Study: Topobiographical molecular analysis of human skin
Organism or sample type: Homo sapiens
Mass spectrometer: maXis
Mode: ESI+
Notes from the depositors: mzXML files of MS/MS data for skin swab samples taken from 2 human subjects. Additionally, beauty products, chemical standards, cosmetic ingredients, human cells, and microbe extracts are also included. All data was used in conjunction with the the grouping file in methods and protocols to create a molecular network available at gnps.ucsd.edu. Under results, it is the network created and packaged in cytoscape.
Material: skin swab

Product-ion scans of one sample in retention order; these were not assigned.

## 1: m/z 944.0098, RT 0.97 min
Dominant, > 60 %: m/z 205.082 311.302 530.788 761.964 940.966
Major, 25–60 %: m/z 261.109

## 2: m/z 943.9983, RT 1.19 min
Dominant, > 60 %: m/z 943.989
Minor, 5–25 %: m/z 227.099 482.974 790.802 836.673

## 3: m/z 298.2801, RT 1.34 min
Dominant, > 60 %: m/z 257.248
Minor, 5–25 %: m/z 97.102 101.061 109.101 118.098 123.115 145.123 239.239 258.249 275.258

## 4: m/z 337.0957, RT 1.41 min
Dominant, > 60 %: m/z 141.096 230.890 255.102 277.109 335.218

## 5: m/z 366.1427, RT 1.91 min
Dominant, > 60 %: m/z 165.160 175.130 178.921 197.023 259.113 265.141 279.052 300.016 341.939 345.148

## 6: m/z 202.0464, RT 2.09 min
Dominant, > 60 %: m/z 202.044
Minor, 5–25 %: m/z 115.980 128.951 131.060 165.077 175.032 200.202
Trace, ≤ 5 %: m/z 90.032 143.060 200.071

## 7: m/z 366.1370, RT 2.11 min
Dominant, > 60 %: m/z 366.138
Minor, 5–25 %: m/z 133.018 249.180 310.012 321.121 325.197

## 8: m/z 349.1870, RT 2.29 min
Dominant, > 60 %: m/z 349.183
Minor, 5–25 %: m/z 123.082 144.080 217.018 252.979 267.100 288.050 307.260 311.052 320.097

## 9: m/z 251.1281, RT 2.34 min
Dominant, > 60 %: m/z 251.126
Minor, 5–25 %: m/z 160.062 161.102 193.091 194.015 197.048 232.176 233.120 249.142 249.296

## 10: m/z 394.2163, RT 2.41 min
Dominant, > 60 %: m/z 149.024 311.157 352.679
Major, 25–60 %: m/z 131.069 141.959 150.027 334.967 345.141 361.183

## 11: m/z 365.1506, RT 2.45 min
Dominant, > 60 %: m/z 212.114 238.031 257.100 297.988 315.080 319.162 341.237

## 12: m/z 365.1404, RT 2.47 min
Dominant, > 60 %: m/z 365.135
Minor, 5–25 %: m/z 105.030 163.069 166.007 192.043 207.066 243.093 289.077 346.191 363.189

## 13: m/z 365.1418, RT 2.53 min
Dominant, > 60 %: m/z 365.137
Minor, 5–25 %: m/z 182.062 200.969 243.101 268.053 270.101 289.216 295.084 295.153 363.287

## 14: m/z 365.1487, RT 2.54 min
Dominant, > 60 %: m/z 115.074 156.087 165.055 197.065 221.076 228.879 233.073 281.001 295.187 319.152

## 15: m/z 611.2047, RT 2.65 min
Dominant, > 60 %: m/z 303.087
Major, 25–60 %: m/z 129.055
Minor, 5–25 %: m/z 147.070 153.020 304.092 345.104 365.133 431.126 449.139 465.141

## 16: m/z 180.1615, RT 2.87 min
Dominant, > 60 %: m/z 107.071 163.133
Minor, 5–25 %: m/z 101.096 102.106 105.072 128.058 141.960 145.120 161.061 164.135

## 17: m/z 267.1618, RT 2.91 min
Dominant, > 60 %: m/z 265.140
Major, 25–60 %: m/z 99.048 102.048 116.065 121.068 187.148 197.118 205.086 213.122 249.149

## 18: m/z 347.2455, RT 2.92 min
Dominant, > 60 %: m/z 185.115
Minor, 5–25 %: m/z 92.060 133.068 137.061 163.075 177.114 186.119 190.061 237.017 273.076

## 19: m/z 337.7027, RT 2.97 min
Dominant, > 60 %: m/z 180.069 188.114 236.091 277.092 307.183 318.218 327.075 329.186 329.690 335.179

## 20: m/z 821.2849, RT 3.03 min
Dominant, > 60 %: m/z 633.180
Major, 25–60 %: m/z 634.184
Minor, 5–25 %: m/z 159.012 255.055 322.046 331.098 337.058 483.109 635.201 659.880

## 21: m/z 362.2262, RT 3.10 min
Dominant, > 60 %: m/z 133.087 163.073 177.112
Major, 25–60 %: m/z 155.098 190.130 199.132 200.121 221.136 259.154 326.238

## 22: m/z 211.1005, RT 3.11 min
Dominant, > 60 %: m/z 149.060
Major, 25–60 %: m/z 105.034
Minor, 5–25 %: m/z 150.063

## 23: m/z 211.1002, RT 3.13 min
Dominant, > 60 %: m/z 149.061
Major, 25–60 %: m/z 105.034
Minor, 5–25 %: m/z 150.065

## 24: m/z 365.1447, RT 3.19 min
Dominant, > 60 %: m/z 167.071 211.136 252.198 292.212 327.235 363.171
Major, 25–60 %: m/z 151.074 173.993 274.096 309.158

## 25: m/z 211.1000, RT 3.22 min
Dominant, > 60 %: m/z 149.060
Major, 25–60 %: m/z 105.035
Minor, 5–25 %: m/z 106.038 150.062

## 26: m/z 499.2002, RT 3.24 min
Dominant, > 60 %: m/z 499.194
Minor, 5–25 %: m/z 151.039 153.053 179.014 205.085 231.101 281.145 313.096 496.189 497.294

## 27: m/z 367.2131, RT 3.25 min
Dominant, > 60 %: m/z 365.136
Minor, 5–25 %: m/z 154.087 167.077 183.120 194.042 291.167 309.151 319.148 365.081 365.192

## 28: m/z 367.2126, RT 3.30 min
Dominant, > 60 %: m/z 365.137 367.209
Minor, 5–25 %: m/z 147.126 230.055 233.106 251.124 309.167 340.238 349.164 365.197

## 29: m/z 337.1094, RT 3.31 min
Dominant, > 60 %: m/z 335.183
Major, 25–60 %: m/z 152.116 183.031 194.067 199.096 209.012 221.078 279.088 319.154
Minor, 5–25 %: m/z 251.125

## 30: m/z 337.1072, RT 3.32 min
Dominant, > 60 %: m/z 337.103
Minor, 5–25 %: m/z 117.055 171.102 195.113 215.042 235.081 275.170 301.146 311.196 335.184

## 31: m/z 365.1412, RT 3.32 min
Dominant, > 60 %: m/z 160.130 195.098 199.116 211.159 234.067 243.105 251.124 309.172 319.088 329.160

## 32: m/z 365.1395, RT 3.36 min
Dominant, > 60 %: m/z 365.137
Minor, 5–25 %: m/z 267.136 349.198 363.172
Trace, ≤ 5 %: m/z 151.042 218.065 251.132 309.088 343.027 348.294

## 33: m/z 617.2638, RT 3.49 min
Dominant, > 60 %: m/z 617.256
Minor, 5–25 %: m/z 171.068 235.096 239.094 283.165 286.059 338.107 365.123 614.237 615.258

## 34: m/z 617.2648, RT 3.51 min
Dominant, > 60 %: m/z 617.259
Minor, 5–25 %: m/z 133.086 165.093 284.166 335.211 394.664 417.190 442.155 443.948 614.377

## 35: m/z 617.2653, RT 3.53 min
Dominant, > 60 %: m/z 308.163 403.745 614.755
Major, 25–60 %: m/z 107.071 133.089 167.092 376.234 383.216 443.127 615.244

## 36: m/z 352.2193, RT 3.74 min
Dominant, > 60 %: m/z 350.207 352.216
Major, 25–60 %: m/z 110.070 144.097 197.062 229.153 235.132 279.155 310.099 327.128

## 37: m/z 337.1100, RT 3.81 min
Dominant, > 60 %: m/z 335.184
Major, 25–60 %: m/z 121.024 135.045 135.122 155.004 195.118 217.994 219.176 253.174 306.138

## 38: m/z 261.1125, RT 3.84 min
Dominant, > 60 %: m/z 261.110
Minor, 5–25 %: m/z 111.078 162.007 178.960 187.113 188.060 225.072 225.150 244.992 259.093

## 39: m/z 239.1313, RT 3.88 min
Dominant, > 60 %: m/z 105.034 163.076
Minor, 5–25 %: m/z 105.054 106.036 109.103 123.043 131.037 164.082 221.176 237.143

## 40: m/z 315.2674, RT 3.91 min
Dominant, > 60 %: m/z 212.201
Minor, 5–25 %: m/z 105.033 149.061 213.204 315.270

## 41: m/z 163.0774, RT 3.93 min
Dominant, > 60 %: m/z 105.034 163.076
Minor, 5–25 %: m/z 106.039 107.071 127.105 128.059 140.059 145.062 149.064 150.054

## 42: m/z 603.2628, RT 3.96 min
Dominant, > 60 %: m/z 365.138
Major, 25–60 %: m/z 261.110
Minor, 5–25 %: m/z 197.014 249.152 281.155 362.264 366.136 367.143 510.174 585.318

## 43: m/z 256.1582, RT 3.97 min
Dominant, > 60 %: m/z 163.076
Minor, 5–25 %: m/z 105.033 164.080

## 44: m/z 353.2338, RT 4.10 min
Dominant, > 60 %: m/z 353.230
Minor, 5–25 %: m/z 215.060 351.215
Trace, ≤ 5 %: m/z 115.057 140.148 176.121 237.149 271.249 312.179 330.196

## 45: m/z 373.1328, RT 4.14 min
Dominant, > 60 %: m/z 373.128
Minor, 5–25 %: m/z 99.048 153.018 163.081 171.034 298.049 299.061 327.052 343.079 355.065

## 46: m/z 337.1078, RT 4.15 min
Dominant, > 60 %: m/z 337.105
Minor, 5–25 %: m/z 123.080 131.089 137.063 167.112 197.095 197.131 279.158 293.876 312.196

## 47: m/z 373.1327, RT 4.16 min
Dominant, > 60 %: m/z 373.128
Minor, 5–25 %: m/z 153.018 298.047 299.054 315.084 328.054 343.078
Trace, ≤ 5 %: m/z 171.037 327.049 358.107

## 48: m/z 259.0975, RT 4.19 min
Dominant, > 60 %: m/z 259.094
Major, 25–60 %: m/z 257.246
Minor, 5–25 %: m/z 111.114 117.091 137.063 137.095 198.062 207.143 215.028 219.208

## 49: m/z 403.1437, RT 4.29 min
Dominant, > 60 %: m/z 403.138
Minor, 5–25 %: m/z 165.055 215.125 217.060 245.078 287.050 299.056 315.046 327.093 343.033

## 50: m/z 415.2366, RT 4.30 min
Dominant, > 60 %: m/z 415.233
Minor, 5–25 %: m/z 102.066 125.099 189.112 227.127 228.138 245.145 360.231 413.266 413.668

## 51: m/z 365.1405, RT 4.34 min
Dominant, > 60 %: m/z 365.138
Minor, 5–25 %: m/z 139.119 183.072 234.033 267.116 315.158 336.198 345.196 349.156 363.209

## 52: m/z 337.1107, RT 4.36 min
Dominant, > 60 %: m/z 144.111 147.083 168.999 174.922 185.146 239.078 316.285 316.943 317.201 318.250

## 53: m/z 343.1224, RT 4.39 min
Dominant, > 60 %: m/z 343.117
Minor, 5–25 %: m/z 105.033 133.065 153.019 163.076 270.059 285.078 313.071 328.090
Trace, ≤ 5 %: m/z 135.042

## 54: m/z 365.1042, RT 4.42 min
Dominant, > 60 %: m/z 101.949 113.088 221.119 243.104 335.052 363.177
Major, 25–60 %: m/z 99.046 261.111 271.138 301.105

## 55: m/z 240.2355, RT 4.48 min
Dominant, > 60 %: m/z 240.234
Major, 25–60 %: m/z 163.077
Minor, 5–25 %: m/z 105.033 106.038
Trace, ≤ 5 %: m/z 97.996 164.077 175.143 179.107 194.117 228.086

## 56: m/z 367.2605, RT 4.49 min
Dominant, > 60 %: m/z 365.135
Minor, 5–25 %: m/z 92.043 118.074 215.028 289.121 309.249 310.677 326.011 351.187 351.280

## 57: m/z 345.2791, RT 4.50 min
Dominant, > 60 %: m/z 226.217
Major, 25–60 %: m/z 345.274
Minor, 5–25 %: m/z 163.075 164.076 227.221
Trace, ≤ 5 %: m/z 228.224 306.183 343.118

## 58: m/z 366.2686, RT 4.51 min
Dominant, > 60 %: m/z 91.054 348.255 349.251
Major, 25–60 %: m/z 95.087 139.112 161.102 234.082 239.146 285.149 318.129

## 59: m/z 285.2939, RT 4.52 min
Dominant, > 60 %: m/z 240.232
Minor, 5–25 %: m/z 241.236
Trace, ≤ 5 %: m/z 103.075 103.125 107.081 111.120 125.100 145.129 223.123 237.096

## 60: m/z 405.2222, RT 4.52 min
Dominant, > 60 %: m/z 403.140
Minor, 5–25 %: m/z 165.055 241.051 281.051 297.034 297.082 330.074 354.066 403.235 405.218

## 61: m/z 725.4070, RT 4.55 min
Dominant, > 60 %: m/z 323.266
Minor, 5–25 %: m/z 262.209 303.189 320.193 324.269 425.121 489.941 499.084 627.802 716.024

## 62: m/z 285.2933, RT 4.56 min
Dominant, > 60 %: m/z 240.232 285.290
Minor, 5–25 %: m/z 241.234
Trace, ≤ 5 %: m/z 106.087

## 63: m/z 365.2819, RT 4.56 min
Dominant, > 60 %: m/z 126.055 262.217
Major, 25–60 %: m/z 123.113 148.126 205.868 256.157 307.278 326.018 359.254 362.779

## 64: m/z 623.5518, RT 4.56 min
Dominant, > 60 %: m/z 323.267
Major, 25–60 %: m/z 324.273
Minor, 5–25 %: m/z 95.085 189.084 262.214 263.220 287.059 325.271 360.189 365.271

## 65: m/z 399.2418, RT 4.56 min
Dominant, > 60 %: m/z 315.047 399.239
Major, 25–60 %: m/z 173.120 227.135 245.042 259.063 283.064 287.059 299.054 310.041

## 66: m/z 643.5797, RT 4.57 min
Dominant, > 60 %: m/z 240.232 343.296
Major, 25–60 %: m/z 241.236
Minor, 5–25 %: m/z 155.103 177.111 301.285 344.293 345.872 494.188 572.364

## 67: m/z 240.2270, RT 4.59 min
Dominant, > 60 %: m/z 105.034 163.075
Major, 25–60 %: m/z 116.982 154.099 183.174 194.184 199.099 210.129 221.152

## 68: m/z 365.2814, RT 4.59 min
Dominant, > 60 %: m/z 349.217 365.279
Major, 25–60 %: m/z 223.102
Minor, 5–25 %: m/z 91.056 121.042 126.048 128.086 137.098 260.125 345.211

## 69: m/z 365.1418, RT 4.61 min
Dominant, > 60 %: m/z 365.137
Minor, 5–25 %: m/z 115.076 125.064 189.059 272.098 286.924 343.234
Trace, ≤ 5 %: m/z 146.062 224.905 363.264

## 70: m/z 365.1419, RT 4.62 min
Dominant, > 60 %: m/z 243.097 363.213
Major, 25–60 %: m/z 125.057 145.093 147.088 189.119 232.039 329.192 329.232 363.252

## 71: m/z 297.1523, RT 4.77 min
Dominant, > 60 %: m/z 279.138 297.151
Major, 25–60 %: m/z 237.092 238.097 275.255
Minor, 5–25 %: m/z 109.104 189.068 201.163 218.074 257.249

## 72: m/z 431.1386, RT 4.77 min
Dominant, > 60 %: m/z 431.133
Major, 25–60 %: m/z 287.057
Minor, 5–25 %: m/z 317.073 329.066 342.079 345.055 357.062 385.061 401.091 403.105

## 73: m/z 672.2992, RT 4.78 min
Dominant, > 60 %: m/z 672.291
Major, 25–60 %: m/z 669.271
Minor, 5–25 %: m/z 95.083 133.068 279.816 284.163 325.134 524.795 529.245 653.445

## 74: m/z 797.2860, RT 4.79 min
Dominant, > 60 %: m/z 365.137 455.129
Major, 25–60 %: m/z 366.140
Minor, 5–25 %: m/z 151.081 189.092 363.226 364.157 425.083 456.137 668.192

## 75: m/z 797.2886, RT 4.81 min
Dominant, > 60 %: m/z 365.137
Major, 25–60 %: m/z 366.142 455.132
Minor, 5–25 %: m/z 172.125 382.037 425.086 439.927 502.247 580.848 702.427

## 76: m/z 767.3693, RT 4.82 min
Dominant, > 60 %: m/z 335.219 337.103 455.132
Major, 25–60 %: m/z 336.224 338.104 456.137
Minor, 5–25 %: m/z 215.156 397.089 425.085 426.087

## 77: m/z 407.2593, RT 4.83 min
Dominant, > 60 %: m/z 121.040 389.243
Major, 25–60 %: m/z 390.243
Minor, 5–25 %: m/z 91.052 111.044 211.153 230.983 233.073 355.237 366.123

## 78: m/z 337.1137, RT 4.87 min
Dominant, > 60 %: m/z 102.056 125.091 133.095 147.042 201.106 221.111 244.961 298.162 319.192 335.215

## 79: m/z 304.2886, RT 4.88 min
Dominant, > 60 %: m/z 304.286
Major, 25–60 %: m/z 268.262 286.276
Minor, 5–25 %: m/z 113.063 147.051 231.089 241.234 269.263 276.080 287.276

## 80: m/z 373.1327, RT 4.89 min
Dominant, > 60 %: m/z 373.128
Minor, 5–25 %: m/z 149.059 266.054 285.042 296.065 300.057 343.087 353.206 355.204 358.106

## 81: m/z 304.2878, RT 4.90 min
Dominant, > 60 %: m/z 304.285
Minor, 5–25 %: m/z 113.064 171.898 243.008 246.151 258.102 268.263 273.908 286.274 287.278

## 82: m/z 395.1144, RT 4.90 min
Dominant, > 60 %: m/z 395.109
Minor, 5–25 %: m/z 112.082 149.025 268.069 310.099 365.064 377.271 380.088 381.093 390.265

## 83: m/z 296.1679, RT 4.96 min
Dominant, > 60 %: m/z 131.049 296.164
Major, 25–60 %: m/z 135.081 166.123
Minor, 5–25 %: m/z 103.054 105.070 121.100 132.055 167.122 257.250

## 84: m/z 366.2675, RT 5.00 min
Dominant, > 60 %: m/z 348.254 366.263
Major, 25–60 %: m/z 349.254
Minor, 5–25 %: m/z 103.018 105.068 146.979 153.109 321.122 349.152 364.319

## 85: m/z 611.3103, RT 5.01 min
Dominant, > 60 %: m/z 611.303
Minor, 5–25 %: m/z 227.127 254.138 295.228 337.245 356.014 367.128 437.212 607.417 609.332

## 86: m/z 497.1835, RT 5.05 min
Dominant, > 60 %: m/z 497.180
Minor, 5–25 %: m/z 182.091 187.121 210.118 254.151 261.038 272.019 277.192 464.275 475.948

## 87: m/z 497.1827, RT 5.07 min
Dominant, > 60 %: m/z 497.179
Minor, 5–25 %: m/z 149.059 203.182 223.147 320.823 378.208 384.178 463.359 479.281 487.678

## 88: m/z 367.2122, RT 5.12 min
Dominant, > 60 %: m/z 365.135
Major, 25–60 %: m/z 367.216
Minor, 5–25 %: m/z 121.042 128.088 147.047 184.079 191.148 243.101 334.214 365.235

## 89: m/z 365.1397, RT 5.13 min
Dominant, > 60 %: m/z 365.136
Minor, 5–25 %: m/z 99.059 119.083 211.094 239.872 315.119 319.155 345.983 351.266 363.226

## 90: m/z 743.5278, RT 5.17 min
Dominant, > 60 %: m/z 268.264 329.316
Minor, 5–25 %: m/z 211.203 269.267 330.318 437.194
Trace, ≤ 5 %: m/z 415.209

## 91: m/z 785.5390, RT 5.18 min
Dominant, > 60 %: m/z 268.264 371.328
Major, 25–60 %: m/z 269.266 372.331
Minor, 5–25 %: m/z 201.039 266.983 349.197 437.193 483.328 639.307

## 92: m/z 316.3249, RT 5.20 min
Dominant, > 60 %: m/z 316.321
Minor, 5–25 %: m/z 149.060
Trace, ≤ 5 %: m/z 105.034 105.070 106.086 143.109 268.268 269.267 296.277 314.323

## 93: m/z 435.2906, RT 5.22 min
Dominant, > 60 %: m/z 435.285
Major, 25–60 %: m/z 121.038
Minor, 5–25 %: m/z 92.060 93.047 109.101 119.083 120.087 229.120 415.211 417.276

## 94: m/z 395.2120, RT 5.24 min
Dominant, > 60 %: m/z 177.091
Minor, 5–25 %: m/z 102.068 105.033 151.110 165.004 169.087 178.096 185.151 337.238 377.193

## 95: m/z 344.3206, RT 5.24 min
Dominant, > 60 %: m/z 308.296
Major, 25–60 %: m/z 163.077
Minor, 5–25 %: m/z 93.055 105.033 225.220 276.277 306.276 309.297 325.202 326.312

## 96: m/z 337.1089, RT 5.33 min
Dominant, > 60 %: m/z 337.105
Minor, 5–25 %: m/z 335.218
Trace, ≤ 5 %: m/z 121.061 121.105 141.965 150.061 221.141 239.235 247.185 301.102

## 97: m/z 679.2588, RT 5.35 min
Dominant, > 60 %: m/z 365.134
Major, 25–60 %: m/z 337.108
Minor, 5–25 %: m/z 105.035 149.058 231.134 260.161 283.021 338.108 353.243 366.143

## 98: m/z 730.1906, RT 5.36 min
Dominant, > 60 %: m/z 434.075
Major, 25–60 %: m/z 149.061 416.066 435.078
Minor, 5–25 %: m/z 105.034 150.066 197.013 267.056 312.038 417.071

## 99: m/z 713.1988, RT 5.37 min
Dominant, > 60 %: m/z 399.074 400.082 417.084
Major, 25–60 %: m/z 215.021 418.076
Minor, 5–25 %: m/z 149.060 160.988 197.014 267.056 403.242

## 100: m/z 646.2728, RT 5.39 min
Dominant, > 60 %: m/z 337.105
Major, 25–60 %: m/z 149.060
Minor, 5–25 %: m/z 315.123
